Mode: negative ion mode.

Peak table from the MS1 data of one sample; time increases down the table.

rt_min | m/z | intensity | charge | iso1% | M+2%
2.99 | 438.961 | 3.5e1 | - | - | -
2.99 | 384.033 | 2.5e1 | - | - | -
2.99 | 183.012 | 1.7e1 | - | - | -
2.99 | 472.135 | 1.4e1 | - | - | -
2.99 | 162.896 | 5.1e0 | - | - | -
3.00 | 134.990 | 8.1e0 | - | - | -
3.00 | 223.060 | 4.1e0 | - | - | -
3.01 | 364.888 | 7.1e0 | - | - | -
3.02 | 163.035 | 1.6e1 | - | - | -
3.02 | 158.971 | 1.4e1 | - | - | -
3.02 | 115.920 | 1.1e1 | - | - | -
3.02 | 374.055 | 3.0e0 | - | - | -
3.03 | 206.968 | 1.1e1 | - | - | -
3.03 | 119.049 | 1.0e1 | - | - | -
3.03 | 118.990 | 8.1e0 | - | - | -
3.04 | 162.981 | 1.3e1 | - | - | -
3.04 | 456.161 | 7.1e0 | - | - | -
3.04 | 100.933 | 5.1e0 | - | - | -
3.04 | 217.863 | 4.1e0 | - | - | -
3.06 | 145.931 | 9.1e0 | - | - | -
3.06 | 179.043 | 4.1e0 | - | - | -
3.08 | 1153.421 | 4.1e0 | - | - | -
3.09 | 178.975 | 9.1e0 | - | - | -
3.09 | 847.243 | 3.0e0 | - | - | -
3.10 | 164.898 | 6.6e0 | - | - | -
3.10 | 146.936 | 9.1e0 | - | - | -
3.10 | 112.981 | 4.1e0 | - | - | -
3.12 | 190.925 | 6.1e0 | - | - | -
3.12 | 443.034 | 6.1e0 | - | - | -
3.13 | 490.960 | 1.7e1 | - | - | -
3.13 | 226.864 | 7.1e0 | - | - | -
3.14 | 478.065 | 1.9e1 | - | - | -
3.14 | 102.947 | 1.3e1 | - | - | -
3.14 | 477.968 | 9.7e0 | - | - | -
3.15 | 607.005 | 8.9e0 | - | - | -
3.15 | 132.869 | 3.0e0 | - | - | -
3.15 | 576.885 | 2.0e0 | - | - | -
3.16 | 378.054 | 2.8e1 | - | - | -
3.16 | 101.022 | 2.4e1 | - | - | -
3.17 | 412.008 | 2.3e1 | - | - | -
3.17 | 565.040 | 1.2e1 | - | - | -
3.17 | 415.010 | 6.1e0 | - | - | -
3.17 | 145.925 | 5.1e0 | - | - | -
3.19 | 210.945 | 5.1e0 | - | - | -
3.21 | 108.020 | 3.6e1 | - | - | -
3.21 | 401.021 | 2.7e1 | - | - | -
3.22 | 109.026 | 3.5e1 | - | - | -
3.23 | 135.043 | 2.1e1 | - | - | -
3.23 | 161.033 | 1.2e1 | - | - | -
3.25 | 102.950 | 1.5e1 | - | - | -
3.26 | 116.925 | 2.2e1 | - | - | -
3.26 | 262.851 | 5.0e0 | - | - | -
3.26 | 176.834 | 4.1e0 | - | - | -
3.27 | 386.047 | 2.0e1 | - | - | -
3.27 | 565.045 | 1.1e1 | - | - | -
3.27 | 262.862 | 8.1e0 | - | - | -
3.28 | 429.133 | 1.2e1 | - | - | -
3.28 | 482.055 | 1.1e1 | - | - | -
3.28 | 134.982 | 8.1e0 | - | - | -
3.32 | 609.094 | 8.1e0 | - | - | -
3.32 | 655.149 | 1.3e1 | - | - | -
3.33 | 183.012 | 2.0e1 | - | - | -
3.33 | 162.984 | 8.1e0 | - | - | -
3.34 | 103.917 | 1.1e1 | - | - | -
3.34 | 117.927 | 9.1e0 | - | - | -
3.35 | 102.948 | 1.5e1 | - | - | -
3.37 | 589.000 | 1.9e1 | - | - | -
3.38 | 226.874 | 3.4e1 | - | - | -
3.38 | 534.065 | 2.4e1 | - | - | -
3.38 | 494.606 | 2.0e1 | - | - | -
3.39 | 1035.105 | 1.4e1 | - | - | -
3.40 | 1092.048 | 3.9e1 | - | - | -
3.40 | 1093.035 | 3.0e1 | - | - | -
3.40 | 748.120 | 2.6e1 | - | - | -
3.41 | 529.002 | 3.5e1 | - | - | -
3.41 | 491.062 | 3.4e1 | - | - | -
3.41 | 1025.143 | 3.4e1 | - | - | -
3.41 | 247.835 | 2.9e1 | - | - | -
3.41 | 946.013 | 2.9e1 | - | - | -
3.41 | 152.891 | 2.7e1 | - | - | -
3.41 | 179.881 | 1.9e1 | - | - | -
3.41 | 609.118 | 1.8e1 | - | - | -
3.41 | 115.917 | 1.4e1 | - | - | -
3.42 | 274.986 | 4.0e1 | - | - | -
3.42 | 465.045 | 2.9e1 | - | - | -
3.42 | 934.037 | 2.6e1 | - | - | -
3.42 | 448.818 | 2.1e1 | - | - | -
3.42 | 462.033 | 1.8e1 | - | - | -
3.42 | 311.919 | 1.7e1 | - | - | -
3.42 | 183.014 | 1.3e1 | - | - | -
3.42 | 517.004 | 2.7e1 | - | - | -
3.42 | 116.927 | 2.5e1 | - | - | -
3.42 | 420.021 | 1.9e1 | - | - | -
3.42 | 541.971 | 1.6e1 | - | - | -
3.43 | 489.018 | 2.2e1 | - | - | -
3.43 | 397.995 | 1.8e1 | - | - | -
3.43 | 455.054 | 6.1e0 | - | - | -
3.44 | 784.140 | 2.3e1 | - | - | -
3.45 | 208.033 | 3.6e1 | - | - | -
3.46 | 372.032 | 2.7e1 | - | - | -
